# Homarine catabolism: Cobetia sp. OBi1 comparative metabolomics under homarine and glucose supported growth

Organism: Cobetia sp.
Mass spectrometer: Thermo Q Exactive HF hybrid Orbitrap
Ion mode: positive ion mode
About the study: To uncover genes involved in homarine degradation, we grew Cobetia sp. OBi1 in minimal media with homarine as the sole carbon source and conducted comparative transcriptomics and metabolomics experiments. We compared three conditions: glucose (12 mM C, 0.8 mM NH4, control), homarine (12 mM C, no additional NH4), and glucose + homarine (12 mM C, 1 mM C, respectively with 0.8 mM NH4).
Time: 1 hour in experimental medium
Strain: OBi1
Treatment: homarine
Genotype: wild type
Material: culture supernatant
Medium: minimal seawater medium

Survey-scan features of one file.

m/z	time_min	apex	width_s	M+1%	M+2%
167.107	4.57	2.8e4	7	-	-
85.077	4.58	1.1e5	43	-	-
536.166	4.58	2.4e4	7	-	-
171.092	4.60	1.6e5	4	-	-
161.096	4.60	5.9e4	61	-	-
157.061	4.60	3.6e4	19	-	-
150.086	4.60	2.9e4	41	-	-
144.102	4.60	2.6e4	4	-	-
84.081	4.60	2.5e4	28	-	-
134.072	4.60	2.5e4	5	-	-
202.108	4.60	2.3e4	9	-	-
97.065	4.60	2.2e4	6	-	-
189.066	4.61	1.2e5	41	-	-
396.395	4.61	4.1e4	43	-	-
247.166	4.61	3.5e4	37	-	-
186.186	4.61	3.4e4	29	-	-
135.056	4.61	3.0e4	30	-	-
200.128	4.61	2.7e4	9	-	-
162.103	4.61	2.6e4	7	-	-
95.019	4.61	2.3e4	5	-	-
277.199	4.63	1.7e5	58	-	-
140.034	4.63	1.2e5	48	-	-
105.045	4.63	8.0e4	7	-	-
224.100	4.63	4.4e4	162	-	-
226.054	4.63	3.3e4	34	-	-
216.096	4.63	2.9e4	46	-	-
286.118	4.63	2.4e4	7	-	-
101.080	4.63	2.3e4	19	-	-
136.062	4.64	1.5e5	6	-	-
273.090	4.64	1.4e5	30	21	-
212.074	4.64	6.8e4	19	-	-
234.186	4.64	5.0e4	42	-	-
85.052	4.64	4.4e4	17	-	-
140.082	4.64	4.2e4	48	-	-
140.011	4.64	3.7e4	36	-	-
244.191	4.64	3.2e4	38	-	-
436.343	4.64	3.2e4	25	-	-
187.144	4.64	3.1e4	34	-	-
240.233	4.64	2.8e4	7	-	-
129.077	4.64	2.3e4	6	-	-
